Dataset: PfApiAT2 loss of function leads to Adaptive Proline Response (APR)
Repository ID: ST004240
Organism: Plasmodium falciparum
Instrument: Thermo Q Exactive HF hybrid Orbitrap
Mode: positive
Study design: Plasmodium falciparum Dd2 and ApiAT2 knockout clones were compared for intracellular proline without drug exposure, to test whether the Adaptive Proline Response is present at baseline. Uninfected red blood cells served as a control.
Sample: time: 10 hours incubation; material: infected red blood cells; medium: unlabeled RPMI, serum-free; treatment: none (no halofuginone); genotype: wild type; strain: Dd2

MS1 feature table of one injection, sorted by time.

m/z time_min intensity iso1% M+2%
621.309 1.66 7.7e5 42 -
606.509 1.66 6.6e5 37 -
599.503 1.66 5.8e5 - -
627.535 1.66 3.8e5 - -
359.257 1.66 3.6e5 - -
655.569 1.66 3.0e5 - -
615.496 1.66 2.0e6 - -
598.540 1.66 9.7e5 - -
496.420 1.66 8.5e5 33 -
635.652 1.66 4.4e5 28 -
676.549 1.66 4.4e5 39 -
501.375 1.66 4.1e5 27 -
315.279 1.66 3.3e5 - -
592.501 1.66 2.9e5 - -
594.517 1.66 2.4e5 - -
603.314 1.66 2.4e5 - -
582.509 1.67 5.9e5 - -
613.481 1.67 5.8e5 - -
626.534 1.67 3.5e5 - -
650.536 1.67 2.7e5 - -
488.394 1.67 2.6e5 50 -
463.331 1.68 1.3e6 32 -
70.810 1.68 9.1e5 - -
634.648 1.68 7.7e5 - -
473.344 1.68 5.1e5 28 -
419.315 1.68 3.9e5 - -
575.283 1.68 3.7e5 22 -
482.405 1.68 3.2e5 30 -
70.809 1.68 3.2e5 - -
468.389 1.68 8.6e5 30 -
72.702 1.69 7.0e5 - -
614.440 1.69 3.3e5 - -
628.550 1.69 3.1e5 - -
371.315 1.69 3.0e5 - -
531.274 1.69 3.5e5 - -
393.205 1.69 2.4e5 - -
371.101 1.69 2.5e5 31 27
391.283 1.70 2.9e6 28 4
377.228 1.70 6.1e5 24 -
474.312 1.71 1.9e6 32 -
682.360 1.71 1.5e6 38 -
421.284 1.71 1.3e6 29 -
608.332 1.71 2.5e5 34 -
403.232 1.72 2.7e5 - -
395.388 1.72 3.1e5 - -
576.352 1.73 2.9e5 - -
420.331 1.73 2.5e5 - -
464.381 1.73 4.4e5 - -
361.221 1.73 4.3e5 - -
489.128 1.73 4.0e5 - -
353.341 1.73 3.9e5 - -
379.237 1.73 3.0e5 32 -
431.351 1.73 2.6e5 - -
544.421 1.73 2.4e5 - -
345.256 1.73 3.3e5 - -
172.115 1.74 8.4e5 - -
381.336 1.74 4.5e5 24 -
626.331 1.74 2.7e5 - -
149.023 1.74 1.8e6 8 -
74.096 1.74 1.2e6 - -
279.159 1.74 6.7e5 20 -
400.247 1.74 6.4e5 - -
484.254 1.74 5.7e5 32 -
475.297 1.74 4.2e5 41 -
379.320 1.74 2.7e5 - -
390.336 1.74 2.7e5 - -
205.086 1.75 3.3e5 - -
116.053 1.75 3.3e5 - -
329.152 1.75 3.3e5 - -
163.075 1.75 1.8e6 14 -
294.206 1.75 2.5e5 - -
554.461 1.76 4.7e5 32 -
311.294 1.76 4.3e5 - -
343.153 1.76 3.8e5 - -
365.221 1.76 2.7e5 - -
321.166 1.76 2.7e5 - -
540.446 1.76 4.4e5 27 -
518.405 1.76 2.3e5 - -
297.242 1.77 5.7e5 - -
225.148 1.77 4.4e5 - -
548.301 1.77 3.1e5 40 -
531.407 1.77 2.1e6 37 -
325.237 1.77 1.5e6 20 -
307.226 1.77 1.2e6 20 -
157.122 1.77 1.2e6 11 -
313.237 1.77 5.9e5 24 -
295.226 1.77 5.8e5 23 -
528.426 1.77 5.7e5 - -
279.231 1.77 3.8e5 - -
149.059 1.77 3.8e5 - -
742.379 1.77 3.6e5 - -
330.263 1.77 3.3e5 - -
358.200 1.77 3.3e5 - -
269.247 1.77 3.2e5 - -
281.247 1.77 2.9e5 - -
277.216 1.77 2.5e5 - -
493.388 1.77 2.5e5 - -
545.402 1.77 2.5e5 - -
553.389 1.78 6.1e5 31 -
229.143 1.78 4.3e5 - -
502.410 1.78 7.2e5 33 -
467.372 1.78 3.1e5 - -
530.442 1.78 3.0e5 34 -
250.143 1.78 2.9e5 - -
386.160 1.78 2.8e5 - -
431.094 1.79 1.8e6 33 -
463.378 1.79 1.6e6 - -
386.349 1.79 1.5e6 15 -
429.372 1.79 1.3e6 - -
299.257 1.79 7.8e5 - -
435.117 1.79 3.4e5 - -
189.127 1.79 3.2e5 - -
507.365 1.79 3.2e5 - -
665.589 1.79 2.7e5 - -
533.382 1.79 2.4e5 - -
413.195 1.79 2.3e5 - -
562.337 1.80 2.7e5 - -
223.988 1.80 1.3e6 - -
598.540 1.80 1.0e6 37 -
161.132 1.80 1.0e6 - -
549.488 1.80 6.9e5 33 -
430.375 1.80 4.9e5 - -
365.320 1.80 4.1e5 - -
593.514 1.80 3.9e5 - -
105.070 1.80 3.9e5 - -
517.370 1.80 3.8e5 - -
233.226 1.80 3.2e5 - -
245.226 1.80 3.2e5 - -
512.415 1.80 3.1e5 - -
71.175 1.80 2.7e5 - -
474.378 1.80 2.5e5 - -
229.195 1.80 2.5e5 - -
603.534 1.81 3.4e6 43 -
337.273 1.81 3.3e6 24 6
250.987 1.81 2.8e6 - -
367.335 1.81 2.3e6 33 34
605.550 1.81 2.0e6 42 -
595.529 1.81 1.5e6 45 13
645.542 1.81 1.4e6 49 -
311.257 1.81 1.3e6 22 -
626.570 1.81 1.2e6 45 -
397.382 1.81 1.2e6 34 -
575.502 1.81 1.1e6 40 -
601.518 1.81 1.1e6 46 -
265.003 1.81 1.1e6 - -
383.366 1.81 1.0e6 30 -
243.210 1.81 8.8e5 20 -
624.555 1.81 8.6e5 40 -
327.289 1.81 8.0e5 - -
375.216 1.81 6.8e5 26 -
395.366 1.81 6.2e5 - -
664.586 1.81 6.1e5 - -
200.972 1.81 5.3e5 - -
476.337 1.81 5.2e5 35 -
445.367 1.81 5.2e5 - -
381.350 1.81 4.9e5 - -
203.179 1.81 4.7e5 - -
219.210 1.81 4.7e5 - -
589.480 1.81 4.5e5 42 -
586.540 1.81 4.3e5 51 -
702.334 1.81 4.3e5 - -
582.509 1.81 4.2e5 - -
359.159 1.81 4.1e5 - -
189.164 1.81 3.7e5 - -
92.336 1.81 3.5e5 - -
182.962 1.81 3.4e5 - -
191.106 1.81 3.2e5 - -
259.242 1.81 3.1e5 - -
205.195 1.81 3.0e5 - -
71.062 1.81 2.8e5 - -
147.076 1.81 2.6e5 - -
247.242 1.81 2.5e5 - -
643.526 1.81 2.9e6 44 -
584.524 1.81 1.9e6 41 -
431.278 1.81 1.6e6 27 -
608.525 1.81 1.6e6 36 -
619.529 1.81 1.2e6 47 -
621.545 1.81 1.0e6 54 -
133.065 1.81 9.6e5 - -
582.342 1.81 7.4e5 43 -
70.951 1.81 7.3e5 - -
175.148 1.81 6.8e5 - -
147.117 1.81 6.3e5 - -
398.241 1.81 5.9e5 22 -
149.132 1.81 5.7e5 - -
594.160 1.81 5.7e5 36 -
319.153 1.81 4.9e5 - -
591.498 1.81 4.8e5 37 -
616.175 1.81 4.7e5 - -
257.226 1.81 4.4e5 - -
361.273 1.81 4.2e5 - -
587.297 1.81 4.0e5 - -
591.534 1.81 3.8e5 59 -
502.243 1.81 3.7e5 - -
81.070 1.81 3.6e5 - -
70.727 1.81 3.6e5 - -
666.602 1.81 3.4e5 41 -
617.179 1.81 3.4e5 - -
599.504 1.81 3.0e5 - -
551.503 1.81 3.0e5 - -
